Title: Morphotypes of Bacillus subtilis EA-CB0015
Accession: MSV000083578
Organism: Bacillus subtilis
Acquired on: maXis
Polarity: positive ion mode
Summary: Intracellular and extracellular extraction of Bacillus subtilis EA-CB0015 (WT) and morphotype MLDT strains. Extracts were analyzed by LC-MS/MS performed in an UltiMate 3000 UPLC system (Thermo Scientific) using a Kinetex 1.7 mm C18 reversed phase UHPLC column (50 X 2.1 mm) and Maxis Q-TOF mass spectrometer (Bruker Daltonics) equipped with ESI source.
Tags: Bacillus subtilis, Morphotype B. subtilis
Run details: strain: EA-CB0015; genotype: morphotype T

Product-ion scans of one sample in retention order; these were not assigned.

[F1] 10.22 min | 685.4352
Mz = [685.436, 195.007]
intensity = [1000, 8]

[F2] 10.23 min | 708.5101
Mz = [551.327, 495.265, 607.390, 663.454, 552.332, 608.394, 496.268, 439.200, 664.457, 609.395, 553.333, 440.208, 665.458, 497.269, 383.136]
intensity = [1000, 900, 829, 448, 338, 317, 290, 164, 157, 69, 54, 49, 47, 44, 29]

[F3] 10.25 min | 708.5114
Mz = [551.327, 495.264, 607.391, 663.453, 552.330, 496.269, 608.393, 664.456, 439.202, 553.335, 609.397, 497.271, 665.461, 440.202]
intensity = [1000, 897, 859, 480, 363, 324, 323, 210, 177, 76, 70, 57, 57, 40]

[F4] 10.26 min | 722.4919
Mz = [685.435, 495.265, 551.327, 607.391, 552.331, 663.453, 496.268, 608.394, 439.203, 664.455, 686.440, 553.337, 497.270, 609.397, 440.203]
intensity = [1000, 503, 496, 316, 166, 165, 156, 138, 98, 84, 58, 34, 31, 26, 22]

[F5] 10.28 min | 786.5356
Mz = [124.089, 125.086, 551.328, 607.390, 495.263, 123.095, 663.457, 608.392, 552.337, 126.087, 496.264, 664.460]
intensity = [1000, 200, 157, 131, 131, 105, 79, 68, 56, 24, 22, 22]

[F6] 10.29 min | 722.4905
Mz = [685.435, 495.264, 551.327, 607.388, 552.329, 496.266, 663.453, 608.393, 439.202, 664.455, 686.442, 440.203, 383.138, 497.268, 553.330, 609.396]
intensity = [1000, 539, 450, 270, 170, 168, 130, 128, 99, 60, 50, 36, 25, 24, 23, 23]

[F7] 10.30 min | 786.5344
Mz = [124.089, 125.087, 551.336, 495.268, 552.330, 123.095, 607.391, 608.391, 663.450, 496.279, 664.461, 439.197, 442.226, 266.037, 609.388]
intensity = [1000, 172, 136, 121, 108, 95, 62, 51, 40, 38, 37, 34, 27, 25, 23]

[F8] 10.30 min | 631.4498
Mz = [563.465, 564.469, 629.477, 225.042, 237.125, 223.063, 629.399, 570.513, 622.029, 329.314, 628.474, 587.286, 251.123, 263.145, 307.206, 255.168, 274.269, 396.193, 335.248, 515.366, 151.013, 303.015]
intensity = [1000, 409, 104, 81, 74, 64, 61, 60, 58, 55, 55, 49, 48, 47, 47, 46, 45, 45, 44, 44, 44, 44]

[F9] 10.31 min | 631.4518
Mz = [563.463, 564.467, 565.464, 313.277, 629.448, 177.047, 285.245, 201.080, 122.073, 629.548, 197.079, 191.003, 184.945, 594.304, 622.016, 224.156, 107.090, 381.183, 336.266, 527.364, 563.324, 283.249]
intensity = [1000, 479, 156, 84, 58, 54, 49, 48, 47, 47, 46, 45, 43, 43, 43, 42, 40, 40, 39, 39, 39, 38]

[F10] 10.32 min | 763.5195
Mz = [101.075, 102.078, 195.004, 100.118, 102.133, 483.292, 496.269, 105.072, 109.101, 159.070, 355.166, 97.084, 183.054, 551.334, 182.004, 451.247, 379.197, 205.085, 391.274, 760.604, 195.104, 495.260]
intensity = [1000, 132, 114, 90, 86, 71, 54, 48, 46, 45, 45, 42, 39, 39, 38, 38, 38, 37, 37, 37, 34, 33]

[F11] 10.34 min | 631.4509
Mz = [563.462, 564.470, 565.465, 201.046, 267.110, 337.164, 181.089, 285.251, 629.466, 629.356, 357.132, 275.128, 321.240, 389.205, 223.065, 283.116, 236.201]
intensity = [1000, 555, 76, 73, 71, 63, 62, 59, 54, 53, 52, 51, 51, 51, 49, 49, 47]

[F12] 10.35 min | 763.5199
Mz = [101.075, 195.010, 299.257, 98.076, 102.133, 197.082, 142.091, 341.304, 321.143, 563.446, 225.112, 510.440, 188.096, 211.095, 139.077, 551.328, 598.292, 209.087, 564.463, 701.484, 187.122, 761.413]
intensity = [1000, 199, 88, 81, 75, 73, 71, 70, 69, 65, 64, 62, 61, 61, 58, 58, 58, 57, 55, 55, 54, 54]

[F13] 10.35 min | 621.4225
Mz = [540.004, 558.020, 477.989, 475.995, 455.979, 563.468, 415.973, 393.965, 289.943, 331.953, 351.956, 413.979, 541.003, 565.470, 268.985, 478.990, 539.917, 251.086, 333.945, 493.995, 288.923, 415.883]
intensity = [1000, 385, 357, 281, 248, 200, 189, 180, 158, 147, 141, 129, 109, 94, 80, 80, 80, 71, 71, 71, 69, 69]

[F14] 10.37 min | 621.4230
Mz = [540.004, 477.985, 558.013, 476.000, 393.969, 415.970, 455.988, 563.462, 289.942, 477.906, 413.988, 395.956, 457.969, 290.921, 270.977, 540.975, 564.447, 619.417, 602.012, 541.007, 572.427, 619.375]
intensity = [1000, 562, 481, 287, 248, 208, 166, 141, 109, 102, 99, 97, 93, 83, 82, 79, 78, 78, 74, 73, 70, 70]

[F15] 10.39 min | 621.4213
Mz = [540.005, 477.986, 393.965, 455.991, 475.997, 558.009, 351.960, 539.950, 563.463, 541.009, 415.974, 413.965, 248.980, 289.943, 353.953, 416.971, 291.932, 618.490, 602.030, 125.994, 572.422, 331.957]
intensity = [1000, 377, 260, 245, 244, 221, 220, 169, 159, 126, 117, 114, 104, 103, 90, 90, 72, 70, 65, 63, 63, 60]

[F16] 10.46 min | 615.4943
Mz = [615.492, 613.477, 559.517, 560.521, 363.215, 613.389, 561.522, 307.133, 251.121, 473.349, 543.434, 191.070, 550.988, 297.095, 361.203, 146.112, 211.080, 612.310, 521.040, 211.044, 249.096, 587.458]
intensity = [1000, 284, 147, 36, 30, 19, 17, 15, 14, 12, 12, 11, 11, 10, 10, 10, 10, 10, 10, 9, 9, 9]

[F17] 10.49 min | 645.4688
Mz = [577.480, 578.486, 579.478, 645.472, 237.113, 577.345, 487.376, 264.115, 96.090, 109.102, 123.126, 123.046, 181.051, 249.127, 279.167, 523.472, 572.404, 257.223, 585.332, 641.302, 303.150, 519.405]
intensity = [1000, 274, 136, 122, 120, 108, 83, 69, 62, 59, 58, 57, 55, 55, 55, 55, 54, 54, 53, 53, 50, 50]

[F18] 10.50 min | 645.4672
Mz = [577.480, 578.481, 579.491, 577.416, 545.443, 187.077, 645.469, 589.470, 301.211, 201.002, 120.977, 577.359, 629.448, 177.093, 373.196, 226.096, 219.111, 209.085, 281.154, 188.077, 197.033, 239.056]
intensity = [1000, 251, 110, 99, 69, 68, 62, 60, 54, 53, 52, 51, 51, 50, 50, 49, 47, 46, 46, 45, 42, 41]

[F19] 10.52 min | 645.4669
Mz = [577.480, 578.482, 545.457, 579.483, 563.465, 577.386, 559.502, 578.417, 302.201, 101.076, 147.049, 198.066, 348.178, 238.112, 577.172, 343.129, 261.172, 287.087, 271.099, 100.113, 408.150, 347.150]
intensity = [1000, 333, 116, 104, 65, 57, 56, 45, 44, 43, 43, 42, 42, 42, 37, 37, 36, 36, 36, 35, 35, 34]

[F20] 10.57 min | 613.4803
Mz = [613.477, 455.389, 181.088, 611.516, 281.289, 393.298, 195.102, 156.990, 259.126, 95.086, 226.085, 245.118, 557.407, 223.099, 356.072, 556.377, 269.928, 299.326, 311.292]
intensity = [1000, 266, 119, 114, 113, 108, 78, 67, 67, 63, 61, 60, 60, 58, 58, 55, 53, 52, 52]

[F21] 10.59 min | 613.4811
Mz = [613.481, 455.390, 611.282, 610.352, 220.070, 557.418, 328.339, 277.136, 333.150, 585.446, 308.170, 559.547, 341.161, 345.321, 127.065, 197.070, 271.098, 163.106, 165.094, 295.104, 310.306]
intensity = [1000, 85, 85, 81, 70, 61, 60, 57, 56, 56, 54, 54, 52, 52, 50, 50, 49, 47, 47, 47, 47]

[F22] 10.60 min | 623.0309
Mz = [540.004, 623.028, 477.986, 558.022, 393.971, 415.967, 455.996, 539.959, 247.937, 331.955, 351.960, 541.022, 413.972, 477.940, 290.005, 333.943, 197.071, 476.000, 478.978, 188.959, 287.951, 323.145]
intensity = [1000, 865, 500, 430, 406, 399, 285, 252, 230, 214, 192, 179, 156, 155, 136, 117, 114, 114, 114, 112, 111, 109]

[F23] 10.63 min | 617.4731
Mz = [617.477, 615.501, 615.436, 365.190, 177.099, 614.482, 554.490, 269.970, 558.022, 538.515, 255.146, 132.108, 197.045, 138.143, 182.095, 222.179, 343.008, 167.107, 309.168, 377.115, 539.859, 359.211]
intensity = [1000, 109, 100, 64, 52, 47, 46, 45, 44, 42, 42, 40, 39, 38, 38, 38, 37, 36, 36, 36, 34, 33]

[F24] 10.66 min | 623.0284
Mz = [623.023, 540.002, 558.014, 393.969, 477.983, 413.973, 475.990, 541.019, 331.947, 415.979, 455.997, 209.076, 559.032, 391.999, 290.905, 353.953, 289.947, 351.960, 95.089, 290.934, 411.968, 414.996]
intensity = [1000, 942, 391, 355, 330, 273, 218, 204, 187, 165, 141, 115, 109, 107, 103, 100, 98, 95, 94, 91, 91, 89]

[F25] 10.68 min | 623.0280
Mz = [623.029, 540.012, 476.000, 415.958, 477.979, 413.965, 455.990, 393.964, 457.990, 558.016, 308.932, 333.954, 309.956, 329.952, 373.967, 269.935, 398.965, 496.007, 289.940, 331.950, 233.186, 353.950]
intensity = [1000, 998, 452, 436, 421, 332, 325, 280, 272, 242, 184, 174, 161, 161, 159, 155, 153, 153, 143, 143, 142, 137]

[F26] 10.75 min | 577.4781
Mz = [577.479, 299.255, 575.416, 335.250, 97.067, 390.228, 307.157, 313.265, 183.014, 122.028, 213.047, 99.051, 292.150, 417.253]
intensity = [1000, 147, 120, 120, 78, 67, 66, 63, 61, 60, 55, 54, 53, 52]

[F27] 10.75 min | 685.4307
Mz = [685.435, 137.060, 441.216, 431.268, 167.069, 267.060, 425.230, 452.262, 597.515, 385.218, 165.049, 177.090]
intensity = [1000, 76, 76, 74, 70, 61, 61, 61, 61, 56, 54, 52]

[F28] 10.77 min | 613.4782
Mz = [613.477, 267.124, 361.191, 362.185, 123.045, 299.255, 285.237, 327.138, 353.187, 151.156, 381.174, 527.373, 313.254, 177.169, 325.163, 313.345, 291.097, 302.125, 253.139, 209.098, 181.085, 295.184]
intensity = [1000, 40, 38, 27, 26, 24, 24, 23, 23, 21, 21, 20, 19, 18, 18, 17, 16, 16, 16, 15, 15, 15]

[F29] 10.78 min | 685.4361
Mz = [685.434, 283.285, 683.356, 184.126, 132.961, 221.124, 577.485, 341.260, 227.030, 321.211, 639.388, 132.989, 247.092]
intensity = [1000, 88, 59, 57, 55, 54, 50, 49, 49, 49, 45, 44, 44]

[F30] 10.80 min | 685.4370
Mz = [685.436, 195.002, 176.994, 123.047, 95.091, 295.113, 615.492, 296.158, 132.975, 226.944, 179.187, 429.270, 111.117, 171.998, 397.175, 291.154, 309.135, 666.404, 164.012, 219.096, 643.358, 133.094]
intensity = [1000, 76, 52, 39, 37, 36, 36, 35, 34, 34, 33, 32, 31, 31, 31, 30, 30, 30, 29, 29, 29, 28]

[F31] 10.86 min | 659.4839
Mz = [591.495, 592.494, 593.506, 179.106, 657.510, 337.212, 309.156, 409.219, 251.077, 99.116, 115.076, 495.269, 593.463, 104.945, 201.046, 224.081, 296.117]
intensity = [1000, 248, 68, 32, 27, 25, 24, 24, 24, 22, 21, 21, 21, 21, 21, 21, 21]

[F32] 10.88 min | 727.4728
Mz = [685.433, 591.492, 592.499, 686.445, 293.174, 329.170, 158.963, 175.036, 317.033, 687.459, 191.079, 685.361, 441.190, 591.194, 316.202, 176.071, 251.155, 309.132, 223.110, 121.069, 195.008, 279.159]
intensity = [1000, 703, 481, 323, 87, 86, 81, 78, 76, 76, 73, 73, 72, 72, 71, 68, 68, 66, 63, 62, 62, 62]

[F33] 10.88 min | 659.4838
Mz = [591.495, 592.494, 591.420, 495.258, 123.091, 593.494, 351.177, 385.119, 137.034, 253.104, 327.152, 315.232, 657.477, 319.189, 327.194, 354.145, 269.100, 652.440, 120.972, 197.082, 229.196, 369.086]
intensity = [1000, 368, 69, 44, 42, 42, 37, 34, 33, 33, 33, 32, 32, 31, 30, 30, 30, 29, 29, 28, 28, 28]

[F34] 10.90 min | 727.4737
Mz = [685.433, 591.497, 686.443, 592.503, 593.502, 687.449, 367.174, 263.130, 416.218, 158.967, 281.120, 395.182, 553.315, 257.028, 175.037, 725.689, 515.076, 217.084, 463.058, 255.899, 337.043, 553.063]
intensity = [1000, 498, 347, 100, 83, 83, 76, 66, 64, 63, 63, 62, 60, 60, 57, 54, 53, 52, 51, 51, 50, 50]

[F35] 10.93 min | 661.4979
Mz = [661.498, 591.489, 592.498, 409.222, 593.500, 659.518, 495.254, 158.966, 593.459, 551.322, 295.158, 633.459, 592.442, 123.084, 658.436, 249.111, 575.395, 613.461, 123.042, 423.190, 180.110, 410.245]
intensity = [1000, 127, 53, 32, 15, 15, 14, 9, 8, 7, 7, 7, 7, 7, 6, 6, 6, 6, 5, 5, 5, 5]

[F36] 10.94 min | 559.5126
Mz = [559.510, 283.260, 161.022, 169.043, 187.037, 100.092, 151.061, 301.140, 196.101, 423.102, 131.087, 361.214, 493.234, 231.061, 272.041, 301.104, 514.423, 281.090, 206.125, 259.072]
intensity = [1000, 100, 77, 73, 68, 64, 64, 64, 61, 61, 59, 57, 57, 56, 56, 56, 56, 55, 54, 54]

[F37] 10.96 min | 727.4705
Mz = [591.491, 685.433, 686.446, 592.499, 593.513, 725.688, 593.473, 331.181, 303.128, 725.588, 251.097, 344.061, 429.195, 591.393, 687.424, 437.188, 123.046, 685.357, 158.027, 430.257, 178.104, 265.142]
intensity = [1000, 729, 457, 433, 139, 89, 84, 80, 75, 71, 62, 60, 57, 57, 57, 56, 54, 53, 51, 51, 50, 50]

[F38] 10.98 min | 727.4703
Mz = [591.496, 685.432, 592.498, 686.444, 162.996, 132.102, 221.101, 687.453, 193.070, 158.957, 239.126, 593.499, 590.229, 231.082, 555.253, 132.977, 181.085, 324.140, 231.061, 162.056, 311.136, 175.020]
intensity = [1000, 433, 233, 223, 96, 84, 76, 73, 71, 69, 69, 66, 63, 60, 58, 56, 53, 52, 51, 50, 49, 48]

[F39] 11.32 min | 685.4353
Mz = [685.432, 150.973, 683.421, 279.123, 325.164, 103.010, 532.450, 422.002, 227.027, 320.192, 249.989, 240.132, 321.117, 132.990, 455.299, 181.080, 301.137, 308.978, 455.107, 291.070, 538.990, 291.202]
intensity = [1000, 55, 54, 51, 43, 42, 42, 40, 40, 40, 39, 39, 39, 38, 37, 36, 36, 36, 35, 35, 35, 34]

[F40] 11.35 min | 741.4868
Mz = [605.513, 606.511, 158.965, 175.032, 607.509, 344.225, 194.997, 281.041, 423.191, 123.046, 161.026, 205.040, 604.223, 739.495, 439.221, 605.441, 132.988, 351.044, 701.044, 263.119, 341.214, 594.346]
intensity = [1000, 535, 142, 133, 116, 98, 79, 74, 68, 63, 63, 59, 58, 58, 58, 54, 53, 51, 50, 49, 49, 49]

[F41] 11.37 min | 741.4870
Mz = [605.507, 606.511, 607.512, 382.135, 195.004, 415.194, 191.113, 605.369, 265.145, 319.106, 385.154, 373.885, 425.188, 475.248, 532.220, 253.134, 463.291, 111.047, 267.030, 305.227, 203.054, 586.473]
intensity = [1000, 532, 152, 85, 84, 77, 75, 70, 63, 61, 57, 57, 57, 57, 54, 52, 51, 50, 50, 47, 46, 46]

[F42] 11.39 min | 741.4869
Mz = [605.505, 195.003, 606.508, 156.988, 137.060, 181.086, 226.948, 197.080, 270.205, 179.000, 209.081, 305.037, 209.116, 347.119, 174.020, 605.431, 365.244, 368.979, 438.197, 158.967, 365.185, 401.208]
intensity = [1000, 200, 197, 138, 109, 108, 102, 92, 84, 78, 75, 75, 73, 66, 65, 64, 63, 61, 60, 59, 59, 59]

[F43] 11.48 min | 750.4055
Mz = [709.378, 711.380, 710.383, 712.382, 693.351, 709.246, 694.352]
intensity = [1000, 481, 418, 144, 26, 24, 22]

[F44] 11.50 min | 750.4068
Mz = [709.378, 711.378, 710.382, 712.382, 693.347, 713.380]
intensity = [1000, 492, 449, 146, 26, 21]

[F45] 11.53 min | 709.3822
Mz = [709.380, 551.324, 607.387, 694.354, 608.387, 552.337, 693.347, 495.272, 695.331, 323.134, 665.468, 656.342, 663.446, 401.215, 439.221, 467.159, 197.082, 504.221, 351.175, 393.220, 265.108, 209.059]
intensity = [1000, 158, 129, 103, 88, 86, 85, 81, 79, 61, 61, 58, 58, 56, 54, 54, 52, 50, 49, 49, 49, 48]

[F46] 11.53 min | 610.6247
Mz = [282.278, 310.306, 281.294, 327.335, 299.307, 311.311, 565.565, 283.280, 309.322, 312.315, 300.304, 193.088, 566.569, 249.119, 277.154, 328.320, 135.007, 419.250, 284.275, 317.150, 229.145, 310.142]
intensity = [1000, 915, 504, 437, 290, 233, 204, 201, 174, 99, 90, 75, 73, 63, 58, 58, 57, 47, 47, 44, 43, 42]

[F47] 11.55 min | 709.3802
Mz = [709.382, 551.319, 495.265, 693.334, 607.384, 695.343, 663.453, 198.971, 497.260, 176.995, 167.057, 209.098, 695.386, 496.255, 407.003, 589.547, 295.142, 439.199, 653.289, 552.342, 661.327, 363.197]
intensity = [1000, 167, 155, 149, 138, 88, 84, 73, 73, 72, 65, 57, 56, 54, 51, 49, 48, 47, 47, 45, 44, 44]

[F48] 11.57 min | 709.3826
Mz = [709.377, 551.338, 495.272, 552.324, 693.350, 607.377, 664.457, 695.353, 439.198, 663.468, 694.351, 496.261, 279.118, 295.127, 377.165, 177.087, 285.241, 306.150, 647.418, 461.144, 308.108, 443.058]
intensity = [1000, 186, 186, 130, 97, 86, 80, 80, 74, 69, 56, 52, 50, 46, 46, 43, 43, 43, 43, 41, 41, 41]

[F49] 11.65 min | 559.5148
Mz = [559.514, 259.093, 557.522, 203.028, 256.247, 375.144, 175.034, 125.021, 301.301, 103.019, 226.226, 425.013, 265.130, 331.160, 322.075, 425.123, 449.283, 377.265, 217.082, 287.002]
intensity = [1000, 84, 80, 79, 72, 70, 66, 65, 64, 62, 61, 59, 57, 57, 56, 56, 56, 53, 52, 51]

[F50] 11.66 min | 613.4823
Mz = [613.477, 282.280, 310.309, 327.336, 291.116, 203.104, 482.255, 367.183, 610.345, 103.991, 421.186, 169.087, 282.245, 106.970, 187.095, 283.282, 181.083, 299.292, 311.316, 239.126, 281.273, 101.060]
intensity = [1000, 381, 203, 111, 64, 62, 62, 61, 61, 60, 60, 59, 54, 53, 52, 50, 49, 49, 49, 48, 48, 46]

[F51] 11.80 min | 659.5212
Mz = [659.519, 631.487, 573.402, 574.412, 613.498, 557.443, 319.163, 207.102, 301.189, 537.501, 197.069, 120.964, 124.089, 175.069, 632.505, 185.974, 323.146, 575.428, 295.151, 473.316, 176.069, 226.958]
intensity = [1000, 167, 152, 77, 61, 53, 47, 46, 46, 41, 40, 39, 39, 38, 38, 37, 37, 37, 36, 36, 35, 35]

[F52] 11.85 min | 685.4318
Mz = [685.435, 619.528, 620.524, 301.134, 297.133, 641.564, 163.107, 226.932, 209.072, 123.046, 247.184, 354.149, 213.050, 189.049, 235.081, 417.044, 394.116, 193.084, 210.083, 457.310, 177.048, 339.001]
intensity = [1000, 410, 147, 99, 74, 71, 67, 67, 66, 64, 63, 63, 60, 59, 59, 59, 58, 55, 55, 55, 54, 54]

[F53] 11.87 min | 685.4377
Mz = [685.438, 619.527, 123.047, 223.092, 414.216, 255.055, 265.104, 176.074, 237.109, 516.444, 103.020, 411.206, 325.184, 291.052, 204.984, 682.582, 615.260, 137.058, 285.130, 620.527, 211.093, 261.061]
intensity = [1000, 209, 116, 89, 81, 80, 78, 77, 73, 71, 66, 64, 62, 61, 60, 59, 57, 56, 56, 56, 54, 52]

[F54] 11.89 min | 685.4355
Mz = [685.439, 619.523, 158.966, 620.518, 181.086, 181.121, 319.110, 150.067, 179.068, 297.124, 289.103, 197.078, 205.046, 299.188, 430.081, 162.890, 226.955, 509.477, 323.154, 321.171, 322.983, 552.335]
intensity = [1000, 280, 109, 79, 77, 74, 65, 56, 56, 54, 50, 49, 48, 48, 47, 46, 45, 45, 42, 42, 42, 42]

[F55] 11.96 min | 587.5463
Mz = [587.547, 284.293, 285.293, 237.105, 223.096, 297.181, 453.137, 333.674, 181.123, 273.953, 139.079, 273.028, 245.034, 450.969, 365.147, 153.051, 221.100, 315.161, 319.210, 217.079, 323.261, 259.120]
intensity = [1000, 140, 68, 61, 55, 54, 49, 44, 44, 43, 42, 42, 40, 39, 37, 36, 36, 36, 36, 36, 35, 34]

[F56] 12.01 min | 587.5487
Mz = [587.550, 284.294, 158.966, 279.119, 312.296, 311.290, 261.115, 585.424, 109.073, 132.112, 328.322, 213.015, 434.292, 178.095, 381.179, 451.280, 267.086, 284.196, 529.338, 530.437, 286.080, 158.018]
intensity = [1000, 172, 70, 65, 55, 53, 52, 48, 47, 44, 44, 43, 42, 42, 41, 40, 39, 39, 39, 38, 38, 37]

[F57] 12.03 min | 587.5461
Mz = [587.547, 284.297, 381.184, 205.044, 387.219, 176.073, 311.303, 285.291, 181.087, 283.015, 256.976, 176.042, 222.956, 519.261, 545.319, 189.055, 233.116, 156.960, 312.311, 347.178, 137.130, 585.563]
intensity = [1000, 243, 104, 97, 80, 75, 70, 68, 66, 65, 64, 62, 60, 60, 60, 59, 59, 58, 58, 58, 56, 56]

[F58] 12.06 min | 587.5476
Mz = [587.548, 284.293, 291.154, 253.141, 300.244, 123.042, 424.160, 147.006, 455.160, 284.254, 394.220, 471.227, 239.122, 161.087, 183.049, 226.955, 300.286, 305.095, 395.129, 433.009, 287.203, 328.314]
intensity = [1000, 343, 75, 53, 53, 51, 49, 48, 47, 46, 46, 46, 44, 44, 43, 43, 43, 43, 43, 43, 42, 41]

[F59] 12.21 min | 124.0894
Mz = [124.089, 122.102, 107.076, 105.070, 109.073, 108.080]
intensity = [1000, 259, 68, 62, 59, 53]

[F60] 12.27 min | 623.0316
Mz = [540.005, 623.031, 558.016, 477.989, 475.989, 455.986, 413.975, 393.969, 541.010, 415.973, 331.953, 351.962, 309.950, 291.933, 125.995, 353.952, 287.945, 395.969, 477.942, 311.942, 457.989, 478.993]
intensity = [1000, 999, 398, 314, 311, 272, 266, 221, 161, 155, 149, 113, 112, 102, 98, 84, 81, 74, 73, 72, 67, 63]

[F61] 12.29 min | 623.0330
Mz = [623.033, 540.004, 477.988, 558.015, 393.969, 475.993, 413.979, 455.987, 331.953, 415.972, 351.955, 541.014, 457.978, 395.961, 478.994, 125.995, 333.948, 289.942, 416.959, 559.022, 269.933, 353.949]
intensity = [1000, 952, 476, 384, 242, 222, 152, 140, 137, 108, 103, 84, 79, 72, 70, 64, 64, 63, 62, 60, 59, 59]

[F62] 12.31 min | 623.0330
Mz = [540.006, 623.033, 477.989, 558.020, 393.968, 475.993, 455.986, 331.952, 413.976, 351.958, 541.012, 415.971, 289.943, 291.938, 353.953, 414.968, 292.927, 311.955, 329.957, 559.016, 457.980, 352.951]
intensity = [1000, 924, 462, 327, 232, 195, 177, 156, 149, 135, 127, 126, 111, 79, 72, 59, 53, 53, 51, 49, 49, 45]

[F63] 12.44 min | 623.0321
Mz = [540.006, 623.032, 477.988, 558.016, 393.968, 475.993, 455.987, 413.976, 415.972, 331.952, 541.007, 351.959, 457.982, 289.942, 290.928, 329.958, 373.964, 478.984, 353.955, 352.946, 269.935, 309.950]
intensity = [1000, 911, 394, 375, 242, 234, 215, 158, 153, 132, 124, 102, 85, 73, 60, 56, 56, 50, 49, 46, 46, 45]
